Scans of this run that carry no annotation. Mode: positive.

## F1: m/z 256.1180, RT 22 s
| Product m/z | height |
| ----- | ----- |
| 55.055 | 6 |
| 70.066 | 6 |
| 84.081 | 7 |
| 85.065 | 15 |
| 95.061 | 5 |
| 97.029 | 4 |
| 101.060 | 10 |
| 108.045 | 20 |
| 110.072 | 8 |
| 124.040 | 26 |
| 126.055 | 25 |
| 153.102 | 6 |
| 156.066 | 19 |
| 168.114 | 12 |
| 210.125 | 5 |
| 228.181 | 5 |
| 238.106 | 6 |
| 256.116 | 100 |

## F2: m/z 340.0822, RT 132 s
| Product m/z | height |
| ----- | ----- |
| 70.066 | 5 |
| 72.082 | 6 |
| 75.105 | 4 |
| 79.047 | 4 |
| 84.045 | 6 |
| 84.081 | 12 |
| 86.097 | 13 |
| 110.071 | 5 |
| 118.998 | 5 |
| 120.081 | 8 |
| 243.094 | 4 |
| 297.064 | 7 |
| 311.665 | 6 |
| 312.087 | 12 |
| 334.389 | 5 |
| 340.082 | 100 |

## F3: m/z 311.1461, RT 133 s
| Product m/z | height |
| ----- | ----- |
| 70.066 | 14 |
| 72.081 | 11 |
| 84.008 | 5 |
| 84.081 | 14 |
| 85.034 | 4 |
| 86.097 | 16 |
| 98.895 | 5 |
| 120.081 | 14 |
| 129.103 | 11 |
| 311.147 | 100 |

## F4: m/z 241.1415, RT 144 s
| Product m/z | height |
| ----- | ----- |
| 69.071 | 10 |
| 84.081 | 9 |
| 86.097 | 9 |
| 95.907 | 7 |
| 114.092 | 11 |
| 118.146 | 6 |
| 156.113 | 14 |
| 179.106 | 8 |
| 223.818 | 8 |
| 241.141 | 100 |

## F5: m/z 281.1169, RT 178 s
| Product m/z | height |
| ----- | ----- |
| 105.070 | 1 |
| 107.050 | 67 |
| 131.049 | 1 |
| 133.065 | 22 |
| 145.065 | 13 |
| 159.081 | 4 |
| 161.060 | 15 |
| 170.074 | 1 |
| 175.076 | 2 |
| 187.075 | 30 |
| 221.096 | 2 |
| 235.112 | 3 |
| 239.107 | 9 |
| 245.096 | 2 |
| 253.124 | 1 |
| 263.107 | 29 |
| 279.103 | 1 |
| 281.120 | 100 |

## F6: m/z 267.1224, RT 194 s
| Product m/z | height |
| ----- | ----- |
| 55.019 | 9 |
| 101.024 | 23 |
| 107.050 | 14 |
| 107.086 | 9 |
| 121.065 | 7 |
| 145.102 | 7 |
| 147.080 | 8 |
| 149.096 | 55 |
| 163.112 | 9 |
| 165.055 | 18 |
| 189.091 | 21 |
| 193.050 | 7 |
| 203.107 | 59 |
| 207.102 | 12 |
| 221.117 | 33 |
| 231.102 | 35 |
| 249.113 | 20 |
| 267.122 | 100 |

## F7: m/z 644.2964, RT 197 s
| Product m/z | height |
| ----- | ----- |
| 72.081 | 3 |
| 86.097 | 7 |
| 136.124 | 3 |
| 213.107 | 3 |
| 248.824 | 3 |
| 295.084 | 9 |
| 304.848 | 4 |
| 308.091 | 6 |
| 309.099 | 4 |
| 310.107 | 6 |
| 322.108 | 100 |
| 323.114 | 33 |
| 336.124 | 4 |
| 473.169 | 4 |
| 503.180 | 5 |
| 612.269 | 14 |
| 644.297 | 49 |

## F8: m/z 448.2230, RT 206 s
| Product m/z | height |
| ----- | ----- |
| 83.086 | 2 |
| 86.097 | 3 |
| 120.081 | 4 |
| 126.092 | 3 |
| 145.053 | 3 |
| 146.060 | 13 |
| 166.086 | 6 |
| 179.094 | 13 |
| 180.102 | 5 |
| 248.107 | 3 |
| 265.133 | 5 |
| 269.187 | 2 |
| 287.201 | 2 |
| 309.124 | 2 |
| 323.139 | 3 |
| 324.147 | 100 |
| 325.154 | 4 |
| 448.223 | 25 |

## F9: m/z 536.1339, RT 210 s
| Product m/z | height |
| ----- | ----- |
| 83.087 | 6 |
| 132.020 | 6 |
| 160.965 | 7 |
| 180.103 | 8 |
| 310.071 | 21 |
| 390.165 | 6 |
| 435.935 | 7 |
| 520.256 | 8 |
| 521.111 | 20 |
| 536.134 | 100 |

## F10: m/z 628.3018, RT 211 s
| Product m/z | height |
| ----- | ----- |
| 70.066 | 3 |
| 72.082 | 1 |
| 80.876 | 1 |
| 86.097 | 3 |
| 134.166 | 1 |
| 168.103 | 1 |
| 180.102 | 3 |
| 253.249 | 1 |
| 309.100 | 3 |
| 321.101 | 4 |
| 322.107 | 10 |
| 324.124 | 5 |
| 336.123 | 100 |
| 337.130 | 8 |
| 487.188 | 3 |
| 511.866 | 1 |
| 596.421 | 1 |
| 628.302 | 51 |

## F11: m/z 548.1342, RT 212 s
| Product m/z | height |
| ----- | ----- |
| 70.066 | 2 |
| 83.086 | 3 |
| 84.082 | 3 |
| 108.082 | 2 |
| 126.092 | 7 |
| 180.103 | 5 |
| 192.101 | 2 |
| 236.093 | 3 |
| 272.151 | 4 |
| 273.156 | 4 |
| 297.161 | 4 |
| 298.167 | 14 |
| 299.173 | 7 |
| 422.245 | 6 |
| 423.250 | 5 |
| 533.110 | 26 |
| 548.135 | 100 |

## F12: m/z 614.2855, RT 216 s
| Product m/z | height |
| ----- | ----- |
| 55.055 | 3 |
| 75.883 | 3 |
| 98.929 | 3 |
| 149.194 | 4 |
| 175.875 | 3 |
| 180.102 | 20 |
| 181.107 | 5 |
| 242.100 | 4 |
| 310.108 | 5 |
| 322.108 | 100 |
| 323.117 | 10 |
| 361.915 | 4 |
| 473.169 | 5 |
| 587.000 | 3 |
| 614.287 | 60 |

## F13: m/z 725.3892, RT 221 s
| Product m/z | height |
| ----- | ----- |
| 86.097 | 5 |
| 209.984 | 4 |
| 237.199 | 5 |
| 294.110 | 17 |
| 329.183 | 13 |
| 336.125 | 7 |
| 419.194 | 100 |

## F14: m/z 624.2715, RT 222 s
| Product m/z | height |
| ----- | ----- |
| 79.068 | 4 |
| 86.097 | 5 |
| 102.025 | 5 |
| 140.068 | 5 |
| 168.102 | 4 |
| 180.103 | 7 |
| 183.029 | 4 |
| 264.940 | 5 |
| 320.094 | 7 |
| 321.101 | 9 |
| 322.108 | 100 |
| 334.107 | 12 |
| 335.115 | 5 |
| 336.123 | 14 |
| 499.188 | 9 |
| 500.193 | 26 |
| 554.839 | 6 |
| 624.268 | 34 |

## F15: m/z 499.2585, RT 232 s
| Product m/z | height |
| ----- | ----- |
| 64.008 | 2 |
| 65.000 | 2 |
| 67.897 | 2 |
| 83.087 | 3 |
| 84.081 | 5 |
| 126.092 | 2 |
| 148.112 | 4 |
| 180.102 | 11 |
| 251.096 | 6 |
| 269.106 | 39 |
| 287.117 | 100 |
| 303.171 | 7 |
| 305.127 | 76 |
| 310.134 | 2 |
| 323.822 | 2 |
| 374.209 | 3 |
| 381.315 | 3 |
| 499.257 | 47 |

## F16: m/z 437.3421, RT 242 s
| Product m/z | height |
| ----- | ----- |
| 55.055 | 10 |
| 83.086 | 10 |
| 95.086 | 18 |
| 97.102 | 10 |
| 105.070 | 10 |
| 107.086 | 10 |
| 109.102 | 11 |
| 119.086 | 17 |
| 121.102 | 10 |
| 145.101 | 15 |
| 147.118 | 11 |
| 159.118 | 10 |
| 173.133 | 13 |
| 187.148 | 14 |
| 201.164 | 11 |
| 295.243 | 10 |
| 312.141 | 10 |
| 437.345 | 100 |

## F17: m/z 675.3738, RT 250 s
| Product m/z | height |
| ----- | ----- |
| 61.921 | 6 |
| 63.985 | 5 |
| 84.082 | 5 |
| 148.074 | 12 |
| 190.084 | 15 |
| 202.084 | 30 |
| 240.100 | 9 |
| 258.111 | 68 |
| 315.167 | 40 |
| 327.166 | 9 |
| 383.194 | 100 |
| 411.207 | 6 |
| 492.249 | 11 |
| 617.330 | 16 |
| 652.298 | 9 |

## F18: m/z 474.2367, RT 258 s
| Product m/z | height |
| ----- | ----- |
| 71.050 | 5 |
| 137.953 | 6 |
| 148.073 | 32 |
| 160.076 | 32 |
| 202.084 | 95 |
| 229.242 | 7 |
| 315.168 | 80 |
| 327.168 | 16 |
| 341.230 | 6 |
| 474.236 | 100 |

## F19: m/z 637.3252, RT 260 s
| Product m/z | height |
| ----- | ----- |
| 91.919 | 3 |
| 129.984 | 3 |
| 165.075 | 3 |
| 180.102 | 23 |
| 219.929 | 3 |
| 220.040 | 4 |
| 241.121 | 3 |
| 315.168 | 18 |
| 324.122 | 5 |
| 345.145 | 100 |
| 347.288 | 3 |
| 415.934 | 3 |
| 564.367 | 3 |

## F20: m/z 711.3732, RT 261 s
| Product m/z | height |
| ----- | ----- |
| 66.047 | 5 |
| 70.973 | 4 |
| 78.061 | 4 |
| 148.073 | 52 |
| 155.122 | 5 |
| 171.074 | 5 |
| 184.872 | 5 |
| 261.238 | 6 |
| 282.856 | 6 |
| 294.110 | 100 |
| 315.168 | 60 |
| 418.061 | 5 |
| 419.195 | 45 |

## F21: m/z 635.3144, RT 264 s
| Product m/z | height |
| ----- | ----- |
| 164.048 | 10 |
| 180.102 | 16 |
| 224.060 | 17 |
| 242.070 | 12 |
| 320.806 | 4 |
| 331.138 | 28 |
| 336.123 | 5 |
| 343.140 | 22 |
| 345.145 | 5 |
| 349.144 | 100 |
| 361.142 | 7 |
| 367.155 | 25 |
| 385.143 | 9 |
| 456.218 | 9 |
| 510.226 | 15 |
| 527.262 | 4 |
| 597.845 | 4 |
| 635.321 | 9 |

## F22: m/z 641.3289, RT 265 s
| Product m/z | height |
| ----- | ----- |
| 82.912 | 3 |
| 130.003 | 4 |
| 157.914 | 3 |
| 212.066 | 36 |
| 224.066 | 100 |
| 233.938 | 3 |
| 303.789 | 4 |
| 313.671 | 4 |
| 315.168 | 17 |
| 337.150 | 66 |
| 349.149 | 10 |
| 543.820 | 4 |
| 641.325 | 5 |

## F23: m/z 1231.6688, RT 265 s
| Product m/z | height |
| ----- | ----- |
| 51.081 | 2 |
| 91.919 | 4 |
| 156.174 | 2 |
| 224.060 | 8 |
| 331.133 | 12 |
| 349.144 | 100 |
| 361.141 | 2 |
| 367.154 | 26 |
| 385.144 | 14 |
| 456.216 | 13 |
| 510.225 | 12 |
| 635.306 | 4 |
| 936.681 | 3 |

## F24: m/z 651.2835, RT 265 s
| Product m/z | height |
| ----- | ----- |
| 95.086 | 4 |
| 145.174 | 4 |
| 180.102 | 33 |
| 198.021 | 4 |
| 210.790 | 4 |
| 317.099 | 7 |
| 321.121 | 4 |
| 333.126 | 13 |
| 347.105 | 25 |
| 359.105 | 17 |
| 365.116 | 100 |
| 472.187 | 10 |
| 497.121 | 4 |
| 565.235 | 4 |
| 590.101 | 4 |
| 651.281 | 12 |

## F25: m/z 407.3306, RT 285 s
| Product m/z | height |
| ----- | ----- |
| 95.086 | 40 |
| 107.086 | 29 |
| 109.102 | 19 |
| 119.086 | 35 |
| 121.102 | 36 |
| 133.101 | 24 |
| 145.101 | 32 |
| 147.117 | 23 |
| 149.133 | 22 |
| 159.117 | 32 |
| 173.133 | 35 |
| 175.148 | 35 |
| 177.164 | 50 |
| 187.148 | 71 |
| 189.165 | 19 |
| 201.164 | 87 |
| 205.159 | 100 |
| 407.329 | 61 |

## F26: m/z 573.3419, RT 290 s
| Product m/z | height |
| ----- | ----- |
| 83.050 | 5 |
| 121.102 | 8 |
| 133.990 | 5 |
| 146.058 | 11 |
| 148.073 | 20 |
| 181.051 | 4 |
| 202.084 | 100 |
| 281.163 | 6 |
| 315.168 | 70 |
| 327.168 | 35 |
| 504.172 | 5 |
| 543.705 | 5 |
| 573.339 | 19 |

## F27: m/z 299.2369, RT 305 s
| Product m/z | height |
| ----- | ----- |
| 81.034 | 19 |
| 81.070 | 12 |
| 83.086 | 8 |
| 95.050 | 12 |
| 95.086 | 16 |
| 119.086 | 9 |
| 121.101 | 15 |
| 131.086 | 12 |
| 133.101 | 11 |
| 135.116 | 8 |
| 171.117 | 8 |
| 183.117 | 10 |
| 185.133 | 9 |
| 197.133 | 8 |
| 211.148 | 9 |
| 217.195 | 16 |
| 281.226 | 21 |
| 299.235 | 100 |

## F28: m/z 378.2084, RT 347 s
| Product m/z | height |
| ----- | ----- |
| 68.018 | 2 |
| 72.938 | 3 |
| 179.052 | 3 |
| 271.101 | 3 |
| 309.104 | 4 |
| 331.135 | 4 |
| 333.152 | 8 |
| 335.166 | 40 |
| 337.182 | 100 |
| 337.271 | 3 |
| 353.178 | 5 |
| 355.193 | 48 |
| 378.207 | 5 |

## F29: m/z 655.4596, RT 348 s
| Product m/z | height |
| ----- | ----- |
| 60.901 | 1 |
| 67.099 | 1 |
| 75.984 | 1 |
| 129.902 | 1 |
| 330.975 | 1 |
| 333.152 | 3 |
| 335.167 | 20 |
| 336.187 | 5 |
| 337.183 | 100 |
| 355.193 | 50 |
| 373.204 | 6 |
| 378.212 | 4 |

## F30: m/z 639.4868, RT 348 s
| Product m/z | height |
| ----- | ----- |
| 65.028 | 2 |
| 79.897 | 2 |
| 83.013 | 2 |
| 321.210 | 43 |
| 339.221 | 100 |
| 357.191 | 3 |
| 357.232 | 49 |
| 375.242 | 4 |
| 405.206 | 2 |
| 639.484 | 6 |

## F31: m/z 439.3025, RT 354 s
| Product m/z | height |
| ----- | ----- |
| 81.071 | 15 |
| 95.086 | 18 |
| 107.057 | 7 |
| 107.086 | 9 |
| 109.102 | 17 |
| 119.087 | 9 |
| 121.102 | 10 |
| 147.117 | 9 |
| 149.133 | 8 |
| 161.133 | 7 |
| 201.164 | 7 |
| 217.054 | 7 |
| 217.195 | 7 |
| 355.219 | 8 |
| 373.187 | 7 |
| 375.185 | 12 |
| 379.284 | 10 |
| 439.303 | 100 |

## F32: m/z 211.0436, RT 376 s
| Product m/z | height |
| ----- | ----- |
| 95.086 | 6 |
| 119.957 | 100 |
| 137.968 | 28 |
| 151.012 | 14 |
| 152.007 | 82 |
| 168.076 | 15 |
| 169.080 | 12 |
| 187.995 | 10 |

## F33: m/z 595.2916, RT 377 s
| Product m/z | height |
| ----- | ----- |
| 92.921 | 6 |
| 154.842 | 6 |
| 240.738 | 6 |
| 435.255 | 11 |
| 462.244 | 9 |
| 535.272 | 34 |
| 570.920 | 7 |
| 595.291 | 100 |

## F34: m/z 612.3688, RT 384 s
| Product m/z | height |
| ----- | ----- |
| 70.020 | 4 |
| 247.244 | 4 |
| 275.070 | 4 |
| 278.753 | 4 |
| 309.121 | 6 |
| 316.142 | 4 |
| 321.101 | 10 |
| 336.123 | 100 |
| 612.367 | 11 |

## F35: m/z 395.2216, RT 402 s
| Product m/z | height |
| ----- | ----- |
| 116.972 | 30 |
| 116.985 | 16 |
| 131.001 | 24 |
| 158.995 | 28 |
| 173.011 | 46 |
| 174.990 | 54 |
| 177.006 | 36 |
| 181.052 | 20 |
| 187.026 | 21 |
| 189.006 | 58 |
| 191.022 | 13 |
| 195.068 | 15 |
| 199.027 | 15 |
| 203.021 | 31 |
| 209.084 | 15 |
| 313.167 | 39 |
| 331.178 | 100 |
| 349.188 | 47 |

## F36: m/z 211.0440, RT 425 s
| Product m/z | height |
| ----- | ----- |
| 119.957 | 29 |
| 137.968 | 11 |
| 151.012 | 16 |
| 152.007 | 100 |
| 152.080 | 3 |
| 168.077 | 18 |
| 169.080 | 13 |
| 187.994 | 6 |
| 194.018 | 5 |

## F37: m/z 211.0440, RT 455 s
| Product m/z | height |
| ----- | ----- |
| 119.957 | 12 |
| 150.066 | 17 |
| 151.012 | 16 |
| 151.070 | 11 |
| 152.007 | 100 |
| 155.848 | 5 |
| 168.077 | 53 |
| 169.081 | 42 |
| 194.017 | 10 |

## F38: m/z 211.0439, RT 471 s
| Product m/z | height |
| ----- | ----- |
| 75.053 | 5 |
| 133.871 | 6 |
| 151.012 | 10 |
| 152.007 | 100 |
| 163.214 | 5 |
| 168.076 | 13 |
| 169.081 | 13 |

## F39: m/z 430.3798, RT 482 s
| Product m/z | height |
| ----- | ----- |
| 61.019 | 2 |
| 132.093 | 3 |
| 136.088 | 4 |
| 164.083 | 46 |
| 165.091 | 100 |
| 166.094 | 5 |
| 191.106 | 3 |
| 202.164 | 4 |
| 205.123 | 11 |
| 309.143 | 3 |
| 309.175 | 6 |
| 430.380 | 96 |

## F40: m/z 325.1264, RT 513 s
| Product m/z | height |
| ----- | ----- |
| 50.019 | 3 |
| 106.858 | 4 |
| 233.901 | 5 |
| 261.895 | 6 |
| 281.101 | 12 |
| 309.095 | 17 |
| 309.152 | 7 |
| 310.103 | 23 |
| 325.126 | 100 |

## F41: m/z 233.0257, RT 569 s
| Product m/z | height |
| ----- | ----- |
| 83.061 | 8 |
| 87.977 | 53 |
| 104.009 | 100 |
| 105.005 | 18 |
| 147.015 | 25 |
| 150.067 | 18 |

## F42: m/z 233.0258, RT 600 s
| Product m/z | height |
| ----- | ----- |
| 83.061 | 6 |
| 87.978 | 57 |
| 104.009 | 100 |
| 105.004 | 11 |
| 147.014 | 26 |
| 150.066 | 10 |
| 182.060 | 5 |
| 183.100 | 6 |

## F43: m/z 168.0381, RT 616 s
| Product m/z | height |
| ----- | ----- |
| 116.892 | 5 |
| 125.082 | 42 |
| 126.079 | 14 |
| 126.086 | 100 |

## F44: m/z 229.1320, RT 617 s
| Product m/z | height |
| ----- | ----- |
| 50.014 | 4 |
| 60.079 | 4 |
| 106.041 | 7 |
| 147.068 | 10 |
| 147.080 | 14 |
| 187.098 | 22 |
| 188.106 | 100 |

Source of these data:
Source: Homo sapiens
Acquired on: Q Exactive
Sample: clinical group: rheumatoid arthritis; material: feces; time: visit T3; extract: methanol-water (1:1); method: C18 reverse phase, ESI positive, Q Exactive; treatment: anti-inflammatory diet
Project: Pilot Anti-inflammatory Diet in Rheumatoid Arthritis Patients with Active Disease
